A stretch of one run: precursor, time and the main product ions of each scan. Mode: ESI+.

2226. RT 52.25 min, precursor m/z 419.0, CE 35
268.1 41
304.3 103
324.2 353
325.0 198
329.2 93
330.2 67
331.2 56
335.1 40
356.2 48
372.3 82
373.1 45
373.9 43
374.9 110
375.9 61
377.3 78
378.0 67
383.1 119
390.2 45
391.2 69
399.1 160
400.2 498
401.1 1000
402.2 49
403.1 84
404.0 43
418.9 85

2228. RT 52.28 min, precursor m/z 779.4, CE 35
437.3 45
480.2 132
514.3 48
523.5 48
534.3 60
551.4 166
568.2 89
569.5 63
636.3 44
643.0 137
646.8 65
647.5 68
658.1 51
664.5 371
665.3 143
666.3 250
685.1 61
693.2 59
703.8 60
706.6 65
714.6 81
717.2 48
718.1 53
719.6 165
722.9 51
732.9 139
734.1 106
735.1 98
740.6 60
743.0 250
744.3 120
751.5 111
758.8 213
760.3 229
761.2 1000
762.3 567

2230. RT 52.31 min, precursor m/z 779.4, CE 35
437.3 121
480.3 121
534.2 123
551.4 260
591.3 83
622.2 61
636.5 117
643.1 136
646.5 165
647.4 118
658.2 64
664.3 283
665.0 331
666.4 312
685.1 54
686.2 86
694.2 70
716.2 62
717.2 89
719.7 272
720.8 59
730.9 67
733.0 178
734.2 109
735.0 141
740.9 93
741.9 77
743.0 283
744.4 138
748.2 57
751.4 214
758.9 192
760.4 378
761.2 1000
762.2 645
769.5 65

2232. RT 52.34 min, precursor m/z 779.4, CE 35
437.2 85
480.3 140
534.1 95
551.3 252
619.0 60
622.0 43
632.3 52
642.7 112
643.4 74
647.3 150
650.6 57
664.5 363
665.3 119
666.2 200
684.9 71
699.3 44
705.2 70
706.9 52
713.7 45
717.2 90
719.9 187
732.7 174
734.5 103
735.4 74
740.7 62
741.6 71
742.4 96
743.1 176
744.4 68
751.4 122
758.9 261
760.1 133
761.0 1000
761.8 354
762.5 445
779.2 45

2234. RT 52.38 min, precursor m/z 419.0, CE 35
282.1 64
304.1 153
321.4 41
324.1 718
325.2 125
347.0 42
373.3 51
374.3 72
375.1 141
377.2 72
378.0 47
383.1 127
391.1 51
398.4 46
399.0 106
400.4 677
401.1 1000
402.0 61
403.0 85
418.9 72

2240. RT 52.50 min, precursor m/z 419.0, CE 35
282.3 63
304.4 68
324.1 412
325.1 193
327.9 45
329.0 44
330.1 46
354.7 41
359.1 72
359.9 42
375.1 122
377.1 59
377.9 68
383.2 96
390.1 42
391.2 62
398.9 81
400.2 321
401.0 1000
401.9 53
403.1 97
419.0 69

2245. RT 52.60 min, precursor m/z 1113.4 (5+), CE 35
845.6 211
952.0 200
959.0 215
977.0 176
999.1 335
1013.1 171
1027.0 211
1045.5 417
1046.6 177
1049.1 210
1053.0 751
1066.8 213
1076.9 243
1085.9 212
1090.8 255
1094.9 932
1095.8 302
1157.8 161
1171.9 245
1180.0 163
1197.2 307
1201.9 265
1217.1 262
1220.7 438
1221.5 211
1224.9 1000
1225.8 174
1246.4 174
1251.3 193
1253.4 263
1281.9 486
1288.7 197
1335.0 179
1438.1 461
1439.1 203
1481.0 184

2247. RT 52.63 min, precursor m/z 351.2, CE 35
257.1 63
265.2 131
307.2 99
310.1 71
315.0 72
322.9 75
331.0 85
332.4 155
333.1 1000
334.0 101

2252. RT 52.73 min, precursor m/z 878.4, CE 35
347.2 44
650.2 56
665.9 47
666.7 44
692.2 59
741.9 52
746.6 57
747.7 41
748.5 57
749.4 55
761.1 117
762.3 62
763.9 238
765.3 388
779.5 107
803.8 60
814.2 43
815.2 94
816.0 58
816.7 60
817.6 66
818.7 148
832.0 174
833.4 172
834.4 101
840.0 49
842.1 141
843.7 70
849.9 92
850.6 318
857.9 75
859.4 158
860.3 1000
861.4 878

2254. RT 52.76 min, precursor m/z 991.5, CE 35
347.7 78
664.4 71
747.5 89
763.5 69
774.3 88
805.4 80
826.9 63
844.9 123
854.8 176
856.0 62
860.3 117
861.5 103
876.7 296
877.4 152
878.5 598
885.3 77
906.0 72
906.7 69
927.5 68
931.7 169
944.8 225
945.8 128
947.7 115
948.5 97
955.0 259
955.8 164
956.6 114
958.6 72
963.0 64
963.7 289
965.3 147
970.8 151
972.0 100
972.9 357
973.6 1000
974.6 497

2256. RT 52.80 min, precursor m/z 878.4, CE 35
551.2 61
579.3 42
664.4 82
666.3 72
674.4 64
733.5 71
741.6 64
747.3 91
749.5 46
761.3 103
762.7 73
763.6 160
764.8 171
765.5 373
779.4 79
789.9 57
792.5 55
796.1 44
812.9 41
815.6 45
818.6 153
832.2 108
833.2 118
833.9 68
834.7 49
841.7 149
842.5 92
843.4 82
849.6 73
850.5 414
858.4 80
859.4 154
860.4 1000
861.4 779

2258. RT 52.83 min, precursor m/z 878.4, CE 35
480.3 66
534.0 78
536.2 51
551.4 120
663.2 71
664.5 93
666.2 68
741.2 63
742.3 128
744.7 50
746.3 57
747.5 104
748.5 61
749.4 94
761.4 133
763.1 112
764.0 197
765.4 408
779.5 180
790.7 66
814.8 71
818.7 122
831.7 164
832.8 194
833.5 121
834.2 145
839.9 73
841.9 155
842.8 126
843.7 67
849.9 142
850.5 295
858.0 84
859.5 391
860.4 1000
861.5 681

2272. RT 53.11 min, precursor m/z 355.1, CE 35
266.9 1000
285.0 140
310.9 53
326.9 52
336.6 130
337.2 210
339.1 49

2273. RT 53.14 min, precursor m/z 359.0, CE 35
269.0 51
270.2 60
313.2 69
314.8 77
317.4 80
318.4 66
323.2 57
327.1 55
331.0 71
339.0 91
340.4 248
341.0 1000
341.9 116
359.0 62

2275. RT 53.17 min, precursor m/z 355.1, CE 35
267.1 1000
284.9 118
327.1 43
335.0 47
336.1 52
337.0 287

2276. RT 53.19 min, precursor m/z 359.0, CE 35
265.0 46
270.1 75
287.1 52
313.2 45
315.1 58
318.0 78
323.2 74
327.0 51
339.1 67
340.3 213
341.0 1000
342.0 71
358.7 62

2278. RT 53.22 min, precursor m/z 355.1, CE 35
267.0 1000
284.4 48
285.1 91
311.1 46
313.8 43
336.9 334
339.1 46

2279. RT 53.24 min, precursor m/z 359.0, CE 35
264.8 45
269.2 50
270.0 53
287.0 46
313.1 43
315.2 120
318.0 68
321.2 45
323.1 58
326.4 58
329.9 42
331.1 81
339.1 56
340.3 177
341.0 1000
341.9 84

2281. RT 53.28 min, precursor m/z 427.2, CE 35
325.0 49
332.9 126
334.0 71
341.3 43
367.3 74
368.3 58
369.1 52
381.3 70
383.1 102
385.8 105
391.0 156
398.8 87
399.9 40
407.0 143
408.5 324
409.2 1000
410.2 126
426.9 95

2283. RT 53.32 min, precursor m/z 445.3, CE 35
318.1 49
331.1 40
351.0 130
351.9 47
385.3 59
386.3 43
399.1 49
401.0 106
403.9 101
409.0 83
409.9 40
414.8 63
417.1 60
425.1 150
427.0 1000
428.1 140
445.0 61

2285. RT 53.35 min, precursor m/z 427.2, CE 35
332.8 112
333.9 62
367.9 44
371.1 50
381.1 65
383.2 100
384.1 77
385.2 47
386.0 89
390.9 166
391.8 58
399.0 70
407.1 181
408.5 293
409.3 1000

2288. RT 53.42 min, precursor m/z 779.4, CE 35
437.3 76
480.3 86
551.3 90
591.3 53
643.1 53
647.2 73
664.4 252
665.1 137
666.3 176
673.1 41
684.9 71
685.9 58
707.3 55
715.8 41
717.0 43
719.0 56
719.9 127
722.4 72
731.1 69
733.1 98
734.2 53
734.8 74
735.5 72
740.9 72
742.9 262
743.9 62
744.6 89
746.9 60
749.1 62
751.1 118
752.0 62
759.0 161
759.9 49
761.1 1000
762.3 361

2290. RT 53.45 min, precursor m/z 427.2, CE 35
211.2 45
295.1 45
313.0 42
331.1 52
332.8 143
365.2 41
367.4 59
370.9 51
381.3 52
383.0 162
384.0 78
385.9 131
390.9 157
391.8 42
397.5 50
399.3 82
406.8 131
408.4 310
409.1 1000
410.0 212

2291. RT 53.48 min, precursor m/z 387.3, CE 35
292.7 99
333.2 42
343.1 128
346.0 69
350.5 60
351.3 243
359.2 68
366.9 100
368.3 119
369.0 1000
370.1 152
387.0 126

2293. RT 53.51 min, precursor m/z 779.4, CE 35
437.3 138
480.4 159
533.3 64
551.2 179
592.3 116
636.6 62
643.0 182
646.4 61
647.4 196
650.7 56
664.3 226
665.1 312
666.5 218
680.6 60
685.3 102
690.3 84
694.1 66
707.1 112
715.7 69
719.3 127
720.0 124
721.3 80
732.9 259
734.0 96
735.0 97
741.1 128
742.7 352
743.5 172
744.5 162
751.6 150
758.9 367
760.3 224
761.0 1000
761.8 299
762.6 315
779.2 64

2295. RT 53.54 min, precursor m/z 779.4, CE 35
480.4 101
534.3 131
551.2 141
576.4 49
601.5 62
631.4 67
642.9 182
646.7 88
647.5 88
651.5 51
658.0 73
663.6 74
664.6 542
665.9 146
666.6 136
684.9 118
694.1 63
715.0 66
715.9 57
719.0 111
720.0 126
721.1 62
732.8 143
733.6 59
734.5 184
735.4 147
741.0 74
742.9 228
744.7 98
751.3 203
758.8 236
759.6 80
760.9 1000
761.6 529
762.3 553
779.2 61

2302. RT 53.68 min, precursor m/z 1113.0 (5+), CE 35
829.0 132
837.3 134
934.3 138
951.3 144
959.1 243
966.1 153
998.7 228
1036.4 140
1045.5 352
1052.9 135
1057.0 135
1066.6 193
1076.0 174
1076.7 130
1079.7 202
1092.5 391
1094.4 1000
1095.3 230
1129.6 167
1166.6 265
1171.3 454
1172.2 122
1185.6 158
1195.7 148
1197.0 212
1201.7 308
1220.7 344
1224.5 338
1225.4 243
1226.3 149
1253.6 436
1259.4 162
1273.7 129
1326.0 122
1334.6 144
1455.7 117

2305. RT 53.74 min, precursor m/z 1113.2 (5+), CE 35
836.8 354
845.2 251
896.4 534
958.9 532
998.9 735
1005.9 292
1009.1 250
1045.8 484
1049.5 601
1050.2 296
1053.2 1000
1078.8 523
1094.5 760
1095.4 418
1161.3 314
1166.8 542
1171.0 595
1171.8 442
1175.6 403
1187.7 298
1196.6 394
1201.6 440
1202.6 558
1224.8 865
1225.7 587
1241.0 246
1250.8 368
1253.6 428
1266.2 510
1286.7 273
1330.2 314
1338.2 378
1343.5 275
1437.5 296
1438.4 324
1439.6 421

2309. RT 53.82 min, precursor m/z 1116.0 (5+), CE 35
778.8 360
845.2 743
869.9 418
942.2 378
958.1 420
971.7 374
980.3 374
989.0 420
1043.5 514
1046.1 300
1053.1 510
1056.3 425
1073.5 933
1079.2 826
1084.9 365
1088.0 414
1093.3 306
1094.8 977
1096.9 1000
1098.1 897
1099.6 987
1103.3 989
1159.1 334
1161.3 405
1177.6 369
1184.4 304
1199.7 421
1224.7 507
1235.2 431
1272.4 353
1294.6 425
1343.8 427
1386.9 366
1419.4 382
1516.0 401
1854.0 307

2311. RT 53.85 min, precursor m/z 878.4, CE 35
551.2 42
633.3 42
650.7 71
651.5 47
664.3 78
692.7 57
741.6 85
742.2 56
746.3 50
749.8 77
761.2 81
763.4 111
764.2 151
765.4 273
779.5 70
785.0 61
786.0 43
815.4 61
816.2 47
818.3 98
819.1 111
832.0 153
833.3 89
833.9 70
839.9 76
841.3 76
842.3 247
843.3 48
845.4 43
850.0 149
850.7 225
857.8 107
859.4 356
860.3 1000
861.5 719
878.7 41

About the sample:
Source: Homo sapiens
Instrument: Thermo LTQ XL
Treatment: exercise on treadmill
Method: gel loaded with 175ug_Peptide
Material: sweat
Fraction: gel slice 8
This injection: chromatography: Reversed phase; Easy-Spray PepMap 50µm x 150µm, 100Å, 2µm
Data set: The in-gel proteomic characterization of exercise-induced sweat - (part III)
